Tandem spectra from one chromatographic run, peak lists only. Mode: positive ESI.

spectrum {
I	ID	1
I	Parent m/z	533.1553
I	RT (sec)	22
mz,Int.
381.0703,5.7
363.0977,8.3
362.0972,100.0
353.0924,38.5
344.0877,13.9
321.0498,16.4
281.0706,20.2
279.0392,11.3
272.0649,56.8
263.0603,25.5
261.0276,8.6
200.0444,26.3
191.0392,36.1
182.0340,15.7
}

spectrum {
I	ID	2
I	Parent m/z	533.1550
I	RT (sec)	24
mz,Int.
363.0957,9.0
362.0974,100.0
353.0929,43.9
344.0875,10.2
332.0892,6.2
321.0501,15.1
281.0708,25.3
279.0409,11.8
272.0652,38.7
263.0591,25.5
261.0284,8.4
200.0445,27.5
191.0385,35.8
182.0318,22.4
}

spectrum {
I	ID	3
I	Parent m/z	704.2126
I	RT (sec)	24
mz,Int.
366.1097,6.7
365.1057,100.0
363.0997,2.5
362.0971,28.9
353.0920,4.5
343.1247,1.8
325.1144,4.5
281.0699,1.9
272.0657,1.8
263.0610,1.2
204.0871,1.7
163.0603,11.4
145.0496,3.3
127.0398,1.2
}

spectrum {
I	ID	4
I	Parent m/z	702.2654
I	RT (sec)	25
mz,Int.
365.1053,13.2
363.0980,7.6
362.0965,100.0
353.0917,16.8
343.1229,4.7
326.1157,3.2
325.1128,21.0
281.0691,4.6
272.0644,6.5
263.0628,3.9
164.0627,3.9
163.0602,52.7
145.0496,15.5
127.0394,3.8
}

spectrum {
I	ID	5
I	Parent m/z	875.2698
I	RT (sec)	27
mz,Int.
534.1639,1.1
533.6555,5.0
533.1538,11.0
364.0935,2.6
363.0979,9.0
362.0971,100.0
353.0942,2.7
272.0656,1.7
}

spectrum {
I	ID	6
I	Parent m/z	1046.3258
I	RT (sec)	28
mz,Int.
535.1497,2.9
534.6638,1.7
534.1577,6.3
533.6578,16.9
533.1552,40.0
366.1444,1.6
365.1060,16.5
364.0954,2.4
363.1008,9.9
362.0972,100.0
343.1214,3.4
325.1129,6.6
204.0861,1.8
163.0614,7.1
}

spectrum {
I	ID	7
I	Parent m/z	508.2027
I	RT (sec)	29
mz,Int.
365.1028,13.2
362.0870,2.5
263.0644,3.3
204.0880,4.5
168.0625,3.3
167.0896,4.2
166.0863,65.9
149.0616,6.1
145.0511,2.5
138.0561,3.6
131.0497,5.9
121.0863,11.0
120.0809,100.0
107.0512,3.7
}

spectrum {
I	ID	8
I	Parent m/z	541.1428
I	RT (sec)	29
mz,Int.
456.0577,10.9
397.0471,26.4
379.0313,20.7
337.0210,31.4
300.9987,10.6
295.0110,17.4
288.9955,10.8
280.0502,10.3
279.0036,12.2
277.0014,100.0
210.9681,10.6
174.9659,11.4
145.0481,19.4
80.9032,12.6
}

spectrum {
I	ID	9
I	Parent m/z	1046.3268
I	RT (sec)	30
mz,Int.
534.6564,3.0
534.1571,7.2
533.6553,21.5
533.1543,45.0
366.1348,2.7
365.1063,18.8
363.0986,10.7
362.0990,100.0
360.1500,1.3
343.1270,3.8
325.1115,7.4
204.0885,1.3
163.0600,6.1
145.0498,1.7
}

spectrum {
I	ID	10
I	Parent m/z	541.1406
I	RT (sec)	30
mz,Int.
397.0428,41.6
380.0285,11.3
379.0279,29.2
365.1048,9.7
337.0267,12.6
295.0078,17.3
288.9987,19.6
278.0054,20.3
276.9997,100.0
258.9921,10.9
234.9901,27.8
163.0591,10.8
127.0372,14.1
97.0294,9.6
}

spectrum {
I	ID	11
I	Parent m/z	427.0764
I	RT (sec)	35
mz,Int.
362.1194,16.7
321.0444,12.0
297.0471,17.7
280.0453,11.5
279.0393,100.0
261.0263,62.3
237.0330,25.1
231.0149,15.7
219.0182,30.4
203.0217,11.9
191.0377,15.4
189.0049,12.4
170.9968,14.1
142.9988,11.0
}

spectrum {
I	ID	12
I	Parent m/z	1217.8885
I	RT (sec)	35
mz,Int.
876.3038,4.7
704.2188,10.1
534.1550,10.8
533.6580,30.9
533.1558,70.1
366.1388,6.3
365.1051,13.1
363.0988,8.7
362.0965,100.0
360.1464,4.1
343.1196,4.6
325.1182,6.1
204.0892,7.2
163.0604,5.1
}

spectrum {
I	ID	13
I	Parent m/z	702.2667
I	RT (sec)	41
mz,Int.
365.1051,17.1
363.0999,4.0
362.0969,100.0
358.2148,2.7
357.2132,4.8
353.0901,12.2
325.1131,13.1
281.0719,5.1
272.0654,11.3
263.0555,3.4
240.1357,2.8
163.0592,18.3
145.0506,11.4
127.0380,3.6
}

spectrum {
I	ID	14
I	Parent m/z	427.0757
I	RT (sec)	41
mz,Int.
333.1449,8.4
302.9792,7.9
297.0468,8.4
280.0401,13.7
279.0387,70.8
261.0269,100.0
255.0521,8.9
213.0061,9.8
201.0091,18.1
195.0202,15.1
189.0031,10.9
185.0135,11.3
170.9936,17.6
158.9987,13.2
}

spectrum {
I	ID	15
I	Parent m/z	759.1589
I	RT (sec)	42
mz,Int.
604.1498,13.1
603.1381,16.6
484.1226,13.5
483.0997,100.0
436.0666,12.7
435.0580,52.5
417.0472,34.5
324.9997,8.3
322.0522,9.5
321.0477,56.6
280.0455,10.9
279.0410,48.9
262.0364,11.4
261.0245,15.6
}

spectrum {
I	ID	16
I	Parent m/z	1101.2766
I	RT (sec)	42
mz,Int.
761.1533,21.4
760.1727,13.5
759.1580,46.5
724.1835,10.1
723.1782,15.6
604.1456,23.1
603.1430,100.0
484.1060,13.8
483.1040,29.9
437.0523,22.9
435.0563,26.7
417.0500,23.0
365.1037,12.9
362.1027,19.5
}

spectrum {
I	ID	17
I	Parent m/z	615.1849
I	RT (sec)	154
mz,Int.
577.2283,1.7
494.1554,2.1
470.0294,2.0
461.0217,2.0
396.0170,2.0
338.1088,17.7
337.1054,100.0
323.0641,1.6
301.0742,17.6
281.0837,2.3
274.0732,1.6
226.0268,4.1
204.0491,2.4
151.0198,1.6
}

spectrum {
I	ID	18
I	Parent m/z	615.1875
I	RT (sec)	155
mz,Int.
455.1112,2.0
426.0067,1.8
371.0703,2.2
365.1223,1.8
361.9662,2.1
339.1087,3.2
338.1073,20.2
337.1045,100.0
336.3843,1.9
323.0669,2.5
315.0199,1.7
302.0725,4.3
301.0735,11.3
280.0958,2.4
}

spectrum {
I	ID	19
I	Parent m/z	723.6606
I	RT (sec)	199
mz,Int.
721.7328,27.6
716.3525,31.9
693.7300,21.4
692.7227,28.7
588.3552,45.7
576.2696,24.1
431.2915,21.7
421.2072,23.7
310.1805,25.3
227.1168,31.8
183.1495,100.0
157.1062,23.3
112.0874,45.3
102.0554,36.2
}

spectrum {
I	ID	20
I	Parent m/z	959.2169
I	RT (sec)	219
mz,Int.
793.7470,7.8
788.3789,11.2
770.7189,7.7
749.2846,8.3
735.3312,9.8
673.3173,11.4
614.3279,11.5
387.1823,8.6
366.1337,8.7
337.1104,10.5
287.1766,31.8
286.1792,100.0
211.1437,30.0
183.1471,44.0
}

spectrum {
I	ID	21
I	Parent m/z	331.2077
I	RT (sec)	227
mz,Int.
331.2071,44.9
329.1988,8.0
250.9124,7.1
244.9187,8.0
237.0377,7.2
235.0807,5.4
192.0240,7.0
174.0453,8.5
154.9435,6.1
151.0693,6.3
150.0683,6.7
149.0582,100.0
116.1124,6.8
105.0331,38.8
}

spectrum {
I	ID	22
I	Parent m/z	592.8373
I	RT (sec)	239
mz,Int.
582.3584,25.0
507.2229,43.2
444.2384,32.3
339.2064,44.3
268.1304,25.3
245.1280,26.8
244.1657,51.4
226.1183,100.0
217.1354,47.9
197.1038,29.0
181.0982,20.1
171.1135,19.0
129.1016,27.7
120.0823,44.2
}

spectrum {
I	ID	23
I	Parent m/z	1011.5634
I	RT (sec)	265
mz,Int.
975.5637,28.9
883.4927,43.3
830.4898,23.7
770.4171,48.4
566.3314,25.8
480.3141,25.5
410.2379,45.8
367.2346,26.9
340.1683,23.5
282.1837,24.7
268.1641,100.0
248.1625,26.9
226.1185,55.9
169.0954,38.2
}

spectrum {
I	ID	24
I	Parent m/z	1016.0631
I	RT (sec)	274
mz,Int.
862.4792,47.5
622.3948,37.7
572.8315,52.1
509.3069,48.4
426.2375,38.5
396.2241,77.1
325.1867,100.0
280.1681,36.9
268.1640,40.8
211.1445,50.9
205.1198,50.1
197.1277,96.8
183.1489,37.4
169.1323,98.6
}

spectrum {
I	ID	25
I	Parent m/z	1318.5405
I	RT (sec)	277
mz,Int.
1144.6525,66.0
1143.6547,100.0
784.9384,48.4
572.3297,37.7
468.2574,64.0
453.2449,36.5
426.2346,54.9
387.2002,59.0
369.1934,62.2
354.1768,60.2
300.1696,43.4
280.1654,40.3
226.1172,57.8
197.1279,46.8
}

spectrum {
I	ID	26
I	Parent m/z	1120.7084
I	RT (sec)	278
mz,Int.
1038.0453,30.4
1037.5428,30.9
566.3282,30.5
473.2380,38.4
453.2434,32.0
410.2386,48.8
367.2341,32.9
340.1678,34.1
318.1437,28.3
268.1662,39.5
226.1184,100.0
211.1441,51.0
183.1491,47.9
169.0964,28.3
}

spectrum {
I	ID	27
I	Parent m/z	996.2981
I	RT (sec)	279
mz,Int.
578.2988,28.2
473.2386,29.0
453.2445,26.2
410.2385,37.8
367.2338,31.4
340.1593,32.4
268.1645,41.3
245.1278,26.7
227.1204,27.6
226.1189,100.0
217.1333,28.8
211.1433,55.5
183.1490,55.1
169.0977,28.8
}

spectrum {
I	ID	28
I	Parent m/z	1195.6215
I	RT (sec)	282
mz,Int.
1136.6086,64.7
1136.1086,76.7
1135.6063,87.0
566.3263,54.4
473.2395,51.7
453.2433,47.5
410.2375,68.9
367.2339,57.4
340.1646,57.5
318.1447,48.3
268.1655,60.4
226.1186,100.0
211.1443,90.3
183.1503,47.0
}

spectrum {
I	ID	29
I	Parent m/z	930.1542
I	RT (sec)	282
mz,Int.
925.4860,26.9
566.3251,27.1
473.2380,33.3
410.2397,29.7
340.1656,37.5
268.1663,35.5
245.1290,26.8
227.1184,34.6
226.1185,100.0
217.1328,39.2
211.1446,56.7
183.1486,49.6
169.0962,38.7
136.0750,32.3
}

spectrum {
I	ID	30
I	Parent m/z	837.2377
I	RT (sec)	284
mz,Int.
578.2954,26.1
473.2412,20.3
410.2406,23.4
367.2310,28.1
340.1765,31.0
268.1676,21.3
245.1291,25.1
233.1268,26.5
227.1032,35.5
226.1183,100.0
217.1346,24.8
211.1456,41.8
183.1485,44.0
136.0755,47.9
}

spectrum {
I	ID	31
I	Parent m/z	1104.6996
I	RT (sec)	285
mz,Int.
1072.0566,47.9
1071.5609,45.8
974.0062,33.0
473.2401,37.4
453.2448,56.1
410.2405,58.9
340.1831,42.1
340.1609,51.8
318.1460,45.0
268.1649,66.4
226.1185,100.0
211.1462,70.1
183.1479,52.1
169.0959,35.1
}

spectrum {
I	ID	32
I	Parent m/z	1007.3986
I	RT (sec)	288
mz,Int.
942.4961,30.9
584.3051,42.7
578.2998,32.3
473.2416,44.6
453.2428,24.6
410.2379,45.1
340.1612,34.4
318.1454,25.2
268.1654,37.1
245.1276,29.6
244.1636,28.6
226.1182,100.0
211.1424,48.1
183.1483,56.5
}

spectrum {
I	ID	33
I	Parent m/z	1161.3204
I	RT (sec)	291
mz,Int.
473.2403,52.1
453.2456,48.6
437.2203,41.8
410.2404,36.3
340.1621,70.6
318.1462,46.8
245.1262,53.7
244.1673,42.7
233.1222,37.7
226.1180,100.0
217.1370,41.4
211.1450,83.7
183.1502,47.0
169.0964,35.6
}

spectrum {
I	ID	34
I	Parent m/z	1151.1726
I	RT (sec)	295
mz,Int.
598.2963,26.8
578.2982,19.6
473.2437,16.6
453.2595,17.2
436.2508,19.0
410.2408,24.7
323.1798,23.5
268.1656,16.8
245.1268,20.5
226.1192,100.0
211.1438,42.8
183.1485,44.0
129.1025,17.4
115.0843,17.9
}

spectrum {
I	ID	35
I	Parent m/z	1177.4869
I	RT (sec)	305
mz,Int.
1059.6121,18.6
905.4857,16.7
640.3757,12.3
624.3710,25.1
511.2891,18.9
470.2438,12.5
436.2527,26.5
342.1864,15.1
341.1822,44.1
323.1697,27.1
226.1187,100.0
211.1454,34.0
198.1236,18.9
183.1490,29.0
}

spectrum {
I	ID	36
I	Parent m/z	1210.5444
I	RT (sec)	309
mz,Int.
1144.6476,21.4
1144.5806,19.1
624.3766,36.2
473.2372,34.6
465.2122,23.8
436.2534,44.5
323.1724,40.2
309.1545,20.7
286.1758,21.1
268.1665,32.7
226.1177,100.0
211.1459,47.1
183.1470,53.4
115.0860,20.9
}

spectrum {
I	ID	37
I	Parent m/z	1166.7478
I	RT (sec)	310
mz,Int.
1059.6180,21.2
862.4778,20.8
753.4360,18.5
640.3715,16.7
624.3709,24.9
598.3043,19.6
437.2567,18.2
436.2566,38.0
323.1741,21.9
309.1549,20.5
226.1190,100.0
212.1460,16.8
211.1444,42.0
183.1481,35.0
}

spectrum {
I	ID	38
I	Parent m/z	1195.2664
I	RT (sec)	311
mz,Int.
624.3733,26.3
511.2857,31.8
470.2442,26.9
436.2553,51.4
399.2233,31.3
381.2130,55.7
371.2305,30.1
354.1776,24.7
323.1727,31.8
286.1393,53.6
268.1298,68.6
226.1183,100.0
211.1439,45.9
183.1497,41.7
}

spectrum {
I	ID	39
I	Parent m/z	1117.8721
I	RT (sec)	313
mz,Int.
697.3728,18.9
636.3077,19.3
566.3284,26.0
453.2471,25.0
436.2516,48.7
410.2350,20.9
354.1772,27.1
340.1665,30.2
323.1786,23.7
282.1854,27.2
268.1695,22.7
226.1204,100.0
211.1471,48.2
183.1485,54.2
}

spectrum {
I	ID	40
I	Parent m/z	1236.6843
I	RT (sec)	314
mz,Int.
1059.6257,17.6
905.4850,14.7
624.3636,14.6
598.3025,13.6
511.2827,22.4
440.2512,10.9
436.2557,18.7
399.2209,12.5
381.2101,13.9
342.1885,13.1
341.1802,66.8
323.1734,23.4
286.1400,20.0
226.1189,100.0
}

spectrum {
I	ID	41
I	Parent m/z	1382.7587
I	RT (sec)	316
mz,Int.
1364.7349,77.0
1363.7306,87.7
1285.6879,49.4
578.2944,57.6
566.3304,53.1
480.3177,49.0
473.2422,71.4
453.2443,72.8
410.2377,100.0
367.2346,72.2
268.1673,57.9
244.1632,47.7
226.1200,67.9
183.1510,51.2
}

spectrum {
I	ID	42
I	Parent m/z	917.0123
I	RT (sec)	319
mz,Int.
640.3823,45.9
624.3751,54.7
511.2814,23.9
436.2544,26.9
354.1762,40.9
327.1649,34.5
323.1741,28.0
227.1212,24.2
226.1196,100.0
217.1367,28.7
211.1432,81.1
198.1216,36.0
183.1503,65.2
110.0718,29.2
}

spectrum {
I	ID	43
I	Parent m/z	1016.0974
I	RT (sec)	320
mz,Int.
624.3706,24.9
507.2235,18.9
473.2424,18.9
453.2449,30.6
436.2569,32.9
354.1786,20.6
340.1855,18.2
323.1718,35.1
268.1655,25.1
226.1192,100.0
211.1418,32.3
198.1283,24.8
183.1507,45.8
136.0758,19.1
}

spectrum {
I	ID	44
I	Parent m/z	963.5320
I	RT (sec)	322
mz,Int.
624.3721,17.3
460.2173,14.0
454.2527,13.6
436.2507,13.4
339.2019,15.2
323.1811,19.1
268.1685,16.6
227.1204,14.6
226.1549,17.8
226.1181,100.0
211.1441,34.9
198.1232,19.1
183.1510,14.2
110.0733,17.1
}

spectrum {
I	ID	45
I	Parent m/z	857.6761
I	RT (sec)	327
mz,Int.
753.4431,20.2
697.3732,20.7
598.3067,15.3
511.2819,19.8
453.2422,18.7
444.2314,17.1
339.2003,20.3
323.1743,23.6
227.1221,19.5
226.1172,100.0
211.1434,40.4
198.1231,18.8
183.1488,18.6
169.1332,15.9
}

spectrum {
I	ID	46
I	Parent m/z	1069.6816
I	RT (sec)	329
mz,Int.
640.3801,25.6
624.3652,38.5
511.2886,26.0
470.2521,36.1
436.2528,50.7
408.2649,22.4
354.1820,25.8
327.1645,22.5
323.1721,25.0
309.1596,22.6
226.1178,100.0
211.1436,56.5
183.1490,59.2
110.0714,38.6
}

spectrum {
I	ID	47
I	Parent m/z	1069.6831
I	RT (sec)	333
mz,Int.
946.5424,19.4
881.5316,20.0
862.4884,19.7
641.3952,19.1
625.3739,19.1
624.3651,27.5
598.3044,31.1
511.2913,24.8
436.2538,39.2
410.2356,21.5
323.1720,46.6
226.1197,100.0
211.1460,28.7
183.1488,27.7
}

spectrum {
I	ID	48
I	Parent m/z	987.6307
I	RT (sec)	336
mz,Int.
640.3767,19.4
624.3739,32.0
453.2409,32.1
436.2573,21.5
354.1754,28.7
339.1971,22.3
327.1691,20.2
323.1692,36.8
280.1642,18.4
245.1297,35.2
226.1178,100.0
211.1473,54.4
183.1488,49.1
101.0723,18.0
}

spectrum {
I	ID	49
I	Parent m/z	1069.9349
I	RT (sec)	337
mz,Int.
640.8896,26.6
640.3835,24.2
624.3726,25.3
598.3068,36.6
470.2489,20.4
452.2837,22.7
436.2587,20.6
388.1629,26.6
261.1248,25.7
252.1086,23.2
226.1545,32.6
226.1176,100.0
211.1447,74.7
183.1481,55.4
}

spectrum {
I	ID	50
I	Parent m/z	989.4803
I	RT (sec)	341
mz,Int.
640.3765,25.3
624.3688,25.7
598.3163,21.1
575.3322,22.2
552.3208,18.6
533.3054,18.6
511.2946,20.8
507.2240,18.8
470.2390,24.8
323.1697,28.6
226.1201,100.0
211.1448,72.8
183.1510,57.5
110.0718,18.9
}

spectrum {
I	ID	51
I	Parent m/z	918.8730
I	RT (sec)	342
mz,Int.
762.4464,18.2
661.8912,18.3
640.3935,21.7
604.8239,18.7
507.2234,23.7
444.2347,19.9
436.2458,29.0
354.1812,19.2
323.1858,19.2
226.1533,18.5
226.1213,100.0
212.1509,18.7
211.1450,38.1
183.1493,30.0
}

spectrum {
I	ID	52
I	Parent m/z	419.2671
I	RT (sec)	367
mz,Int.
401.2510,1.9
283.1431,16.6
270.1354,1.6
267.1334,1.8
266.1399,8.7
265.1981,1.8
265.1317,100.0
248.1246,8.2
247.2915,1.6
247.1214,53.6
230.1198,2.4
229.1112,16.7
212.1060,1.4
211.1007,9.3
}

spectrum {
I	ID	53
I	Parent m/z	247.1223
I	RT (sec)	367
mz,Int.
247.1222,100.0
230.8727,11.5
229.1526,13.1
229.1122,35.0
220.0484,11.7
215.0975,11.5
211.0976,20.3
203.0539,11.6
158.0872,11.5
153.0098,12.9
149.0159,12.1
134.9922,13.6
121.1013,11.9
84.9645,15.6
}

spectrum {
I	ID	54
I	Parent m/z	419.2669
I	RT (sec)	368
mz,Int.
350.9531,3.1
291.0114,3.1
288.1450,3.6
283.1469,10.5
270.1399,3.3
267.1324,2.7
266.1341,11.5
265.1320,100.0
251.0026,2.7
248.1223,5.0
247.1767,2.8
247.1212,46.6
229.1086,21.4
211.0972,15.7
}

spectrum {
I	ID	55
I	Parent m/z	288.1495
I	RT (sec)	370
mz,Int.
283.1389,13.3
265.1310,100.0
249.1253,8.6
248.1206,9.5
247.1201,36.7
229.1128,22.4
211.1012,20.3
191.0387,7.7
190.9668,7.4
180.9088,8.4
161.0993,8.9
148.9641,9.2
148.0395,8.4
142.9993,7.6
}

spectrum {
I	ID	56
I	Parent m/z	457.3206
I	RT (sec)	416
mz,Int.
457.3222,1.5
311.1728,6.0
294.1670,4.6
293.1635,46.0
278.1568,1.3
277.1878,5.3
276.1569,13.9
275.3266,1.1
275.1538,100.0
258.1467,2.0
257.1415,17.3
240.1361,1.9
239.1318,15.5
}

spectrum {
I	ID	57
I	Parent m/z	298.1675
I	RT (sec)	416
mz,Int.
293.1626,26.1
279.1825,7.9
279.1440,4.2
277.1847,3.8
277.1564,3.9
275.1517,100.0
262.1349,3.6
257.1452,15.7
239.1304,25.9
230.8710,3.5
207.1087,3.8
150.1063,4.2
133.0685,4.9
121.1007,4.1
}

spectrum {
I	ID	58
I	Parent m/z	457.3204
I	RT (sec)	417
mz,Int.
457.3179,1.4
311.1744,5.9
294.1694,6.5
293.2240,1.3
293.1640,49.6
277.1845,3.5
277.1556,1.4
276.1565,12.1
275.2240,1.3
275.1528,100.0
258.1450,1.8
257.1435,28.4
240.1385,1.2
239.1325,13.6
}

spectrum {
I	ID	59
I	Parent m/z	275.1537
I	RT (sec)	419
mz,Int.
275.1531,100.0
264.7938,1.9
258.1457,3.1
257.1413,30.0
240.1384,2.3
239.1309,25.4
235.1437,2.0
218.0935,1.8
203.1121,1.9
192.0697,1.9
165.0454,2.5
157.0524,1.9
146.9982,4.6
139.0052,1.8
}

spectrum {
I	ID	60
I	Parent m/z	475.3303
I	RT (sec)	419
mz,Int.
457.3413,3.3
457.3136,2.7
439.3140,3.9
311.1722,10.4
294.1617,8.5
293.1649,52.9
277.1602,6.8
276.1618,11.7
275.1538,100.0
270.9575,3.2
259.1425,3.1
258.1488,4.5
257.1419,38.5
239.1337,14.7
}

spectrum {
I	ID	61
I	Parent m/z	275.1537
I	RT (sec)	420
mz,Int.
275.1528,100.0
258.1429,4.5
257.1408,36.1
257.0520,2.8
241.1103,3.5
239.1332,24.1
233.1095,2.6
231.0978,2.3
223.1544,3.0
219.1732,2.8
169.0311,2.2
137.0116,2.8
112.9922,3.9
110.9794,2.4
}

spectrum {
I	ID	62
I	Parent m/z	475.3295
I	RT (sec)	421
mz,Int.
457.3174,3.2
389.2913,3.1
318.9854,4.4
311.1768,13.7
294.1671,13.4
293.1639,59.0
277.1605,5.7
276.1546,16.7
275.1534,100.0
258.1473,3.8
257.1454,20.2
239.1335,17.8
162.9641,3.1
143.9942,3.3
}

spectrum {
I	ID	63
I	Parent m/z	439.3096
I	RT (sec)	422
mz,Int.
419.1015,6.1
361.1066,5.9
358.0740,5.1
338.1148,5.5
311.1726,13.1
294.1618,15.8
293.1601,56.1
276.1528,13.4
275.1538,100.0
258.1525,5.1
257.1454,26.6
245.1483,5.1
239.1266,8.5
84.0822,5.2
}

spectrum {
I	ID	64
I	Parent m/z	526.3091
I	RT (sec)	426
mz,Int.
483.2462,6.0
466.2407,13.8
465.2367,47.8
355.2960,6.3
354.3033,27.5
343.3069,6.9
342.3090,33.1
341.3070,100.0
267.2671,9.7
186.0173,6.2
184.0711,20.5
167.9816,5.2
155.0087,21.0
109.1008,6.2
}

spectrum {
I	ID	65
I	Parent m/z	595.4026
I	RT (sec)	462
mz,Int.
353.1987,1.2
337.1942,3.2
336.1924,20.6
335.1891,100.0
319.2033,1.5
318.1819,15.6
317.3748,1.1
317.1793,74.0
302.2038,1.3
301.2029,2.2
}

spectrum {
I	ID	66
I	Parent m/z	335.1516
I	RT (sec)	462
mz,Int.
333.1512,24.6
318.1796,32.3
317.1774,100.0
201.0048,21.9
191.0031,18.1
189.0045,28.0
187.0032,17.6
184.9896,14.9
174.9900,21.7
170.9929,15.7
166.9956,20.0
165.0043,19.0
140.9857,20.6
131.0042,21.3
}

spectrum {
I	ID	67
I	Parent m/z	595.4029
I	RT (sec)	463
mz,Int.
577.5149,1.6
353.2022,2.3
341.1675,1.5
339.2889,2.3
337.1995,1.6
336.1927,27.5
335.1895,100.0
319.1811,3.3
318.1844,17.9
317.2664,1.6
317.1787,79.1
301.1960,2.3
264.2689,1.5
177.0027,1.3
}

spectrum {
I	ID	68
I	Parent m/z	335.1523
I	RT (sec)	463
mz,Int.
333.1570,28.5
318.1830,37.5
317.1775,100.0
281.0989,18.5
189.0072,38.0
187.0069,16.0
185.0091,16.9
174.9865,20.7
170.9959,22.5
168.9829,16.7
167.0000,17.2
148.9910,22.2
140.9818,23.2
130.9983,15.6
}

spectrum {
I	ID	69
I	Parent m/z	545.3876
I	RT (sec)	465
mz,Int.
413.8191,2.0
358.2122,2.1
353.2058,5.3
336.1917,30.9
336.1011,2.1
335.2482,2.6
335.1898,100.0
319.2005,4.1
318.1841,12.7
317.3481,2.2
317.1792,66.5
317.1349,1.9
185.0079,2.1
140.0705,3.6
}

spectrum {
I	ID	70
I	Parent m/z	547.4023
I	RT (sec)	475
mz,Int.
528.4822,2.5
352.2442,2.1
331.2219,5.0
330.2061,19.7
329.2005,100.0
322.3135,3.2
313.2097,1.9
312.1918,6.8
311.1891,82.6
294.1783,2.0
293.1773,21.2
260.1415,2.6
229.0279,2.0
184.0744,2.3
}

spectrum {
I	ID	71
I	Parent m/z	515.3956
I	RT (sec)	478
mz,Int.
405.2515,31.8
387.2411,44.4
350.7633,22.8
350.2586,48.5
332.2178,10.8
331.2174,100.0
313.2732,19.3
313.2026,21.3
295.1935,23.6
231.1430,55.1
223.0490,56.4
167.0221,22.3
149.0118,29.5
112.0282,21.5
}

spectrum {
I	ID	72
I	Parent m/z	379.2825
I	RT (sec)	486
mz,Int.
379.2820,100.0
337.2048,9.8
337.1761,6.7
225.0616,8.6
200.9989,7.3
189.0062,8.9
184.0757,7.2
171.0006,7.8
169.0143,7.3
153.9907,9.5
153.0527,6.3
151.0014,12.6
133.0002,6.7
126.0971,5.9
}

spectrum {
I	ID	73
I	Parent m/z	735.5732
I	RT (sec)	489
mz,Int.
381.2900,4.2
380.2881,22.5
379.2825,100.0
197.0450,1.1
185.0795,1.8
184.0733,30.1
140.0703,1.8
}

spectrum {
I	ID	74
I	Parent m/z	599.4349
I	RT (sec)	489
mz,Int.
360.2175,1.9
356.2212,2.3
355.2143,19.5
353.7448,1.7
339.2350,2.1
339.2116,2.0
338.2080,14.3
337.2058,100.0
337.1223,1.7
321.2274,4.1
320.1943,5.7
319.1957,30.3
303.2157,2.0
184.0727,3.1
}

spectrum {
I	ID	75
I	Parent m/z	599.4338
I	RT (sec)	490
mz,Int.
357.2144,1.1
356.2213,4.4
355.2188,22.7
339.2894,1.3
339.2352,3.1
339.1458,1.0
338.2110,18.9
337.2057,100.0
321.2261,3.4
320.1958,5.4
319.1943,26.4
303.2209,1.8
218.9776,1.0
191.1767,1.0
}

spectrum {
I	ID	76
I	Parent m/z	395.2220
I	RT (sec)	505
mz,Int.
203.0197,23.9
199.0281,28.4
191.0029,37.5
189.0055,51.4
185.0102,30.8
184.0729,22.1
177.0077,20.6
174.9900,100.0
173.0101,20.6
170.9984,20.1
143.0017,22.7
134.9963,20.2
130.9995,33.1
116.9843,28.5
}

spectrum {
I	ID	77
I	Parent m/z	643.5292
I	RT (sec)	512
mz,Int.
643.5286,100.0
641.9560,3.0
361.2709,9.1
340.3011,2.9
339.2921,7.7
339.2087,2.2
322.0767,1.9
265.2594,2.6
265.0705,2.0
248.2519,1.9
213.0445,2.2
196.0627,2.1
184.0759,16.7
175.0331,1.9
}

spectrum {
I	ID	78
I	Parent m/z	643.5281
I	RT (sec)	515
mz,Int.
643.5278,100.0
641.9347,9.6
641.4294,8.4
640.4223,3.7
555.1596,3.6
481.9597,3.7
438.1779,3.7
361.1760,3.4
339.2928,12.2
305.2426,5.9
295.2283,3.7
269.0566,3.1
184.0743,18.5
171.0193,3.0
}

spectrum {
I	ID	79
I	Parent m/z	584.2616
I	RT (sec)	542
mz,Int.
584.2693,2.6
452.2167,2.0
301.2517,1.8
301.1466,3.4
300.1435,15.3
299.1399,100.0
287.1354,5.7
286.1353,25.6
285.1310,2.2
271.1381,2.1
269.1114,2.5
227.1164,5.5
211.0885,6.2
184.0736,3.2
}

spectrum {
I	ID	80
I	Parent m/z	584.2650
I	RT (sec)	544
mz,Int.
448.1837,2.5
306.1522,2.6
300.1435,16.3
299.1398,100.0
286.1314,23.6
274.9370,3.3
271.1516,4.5
268.8847,2.6
227.1135,2.6
213.0812,2.5
211.0871,2.9
199.1324,2.6
197.0398,3.1
184.0705,3.4
}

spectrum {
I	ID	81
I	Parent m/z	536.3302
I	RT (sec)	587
mz,Int.
421.2306,13.5
383.1887,15.7
366.1736,36.5
365.1672,100.0
363.1720,12.7
310.1164,10.8
309.1076,87.6
307.1091,22.8
299.3083,29.5
283.2864,11.5
282.2814,34.3
254.0478,11.2
253.0449,72.5
251.0470,14.3
}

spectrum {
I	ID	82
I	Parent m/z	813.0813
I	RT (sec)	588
mz,Int.
795.5423,6.9
679.4778,11.2
621.4146,14.9
563.3737,8.4
505.3356,11.6
447.2922,19.2
389.3152,7.0
389.2553,21.3
291.2169,6.7
233.1790,10.5
184.0738,100.0
175.1348,25.9
159.1349,8.4
117.0896,11.6
}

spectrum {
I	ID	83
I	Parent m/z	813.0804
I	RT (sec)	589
mz,Int.
795.5355,11.2
679.4650,11.2
621.4163,9.8
563.3732,12.2
505.3374,18.6
498.3662,8.9
447.2962,13.8
389.2526,20.3
313.2089,9.2
233.1744,11.3
185.0720,9.9
184.0750,100.0
175.1309,11.5
117.0897,13.2
}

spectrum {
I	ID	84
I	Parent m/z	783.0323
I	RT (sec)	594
mz,Int.
708.4755,4.0
650.4156,4.3
649.4119,7.8
591.3735,9.9
533.3245,9.0
475.2883,15.6
417.2457,4.2
399.2350,4.4
359.2032,5.9
261.1715,4.6
184.0739,100.0
175.1301,6.4
157.1223,10.1
87.0448,11.8
}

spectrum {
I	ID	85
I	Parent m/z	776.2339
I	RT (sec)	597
mz,Int.
429.0925,14.9
371.1043,22.3
360.0277,12.0
359.0280,34.2
357.0691,15.4
356.0749,25.8
355.0698,100.0
341.0220,11.2
300.0637,15.2
299.0633,40.2
285.0071,22.6
225.0419,15.8
223.0640,21.7
167.0547,11.2
}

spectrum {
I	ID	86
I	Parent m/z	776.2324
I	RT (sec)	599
mz,Int.
429.0918,22.3
373.0833,13.7
371.1028,25.6
361.0270,21.6
360.0292,15.2
359.0287,44.5
357.0676,23.0
356.0710,39.9
355.0708,100.0
300.0635,16.4
299.0648,70.1
285.0094,32.1
281.0523,14.1
223.0643,26.4
}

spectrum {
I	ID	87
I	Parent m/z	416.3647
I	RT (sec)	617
mz,Int.
416.3679,18.8
205.1219,3.8
192.1123,3.3
191.1075,17.1
177.0923,3.8
173.0965,2.0
164.0822,2.1
153.0841,2.2
152.0811,14.1
151.0759,100.0
150.0674,21.2
124.0883,2.3
123.0799,3.7
122.0742,2.2
}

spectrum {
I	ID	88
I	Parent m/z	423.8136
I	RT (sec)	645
mz,Int.
326.3436,28.3
241.1320,31.9
201.2047,63.4
180.9872,100.0
174.9989,46.2
163.0153,29.0
120.0932,40.1
107.0877,50.9
95.0845,31.2
86.0897,30.1
}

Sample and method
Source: Homo sapiens
Mass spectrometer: maXis
Study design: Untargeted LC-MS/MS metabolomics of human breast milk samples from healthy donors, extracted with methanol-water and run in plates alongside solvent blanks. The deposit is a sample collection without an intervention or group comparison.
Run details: material: breast milk; extract: methanol-water (4:1); method: positive ESI, C18 RP-UPLC, maXis Impact, 10 uL injection; clinical group: healthy
Tags: breast milk, GNPS, SEED CMI
Accession: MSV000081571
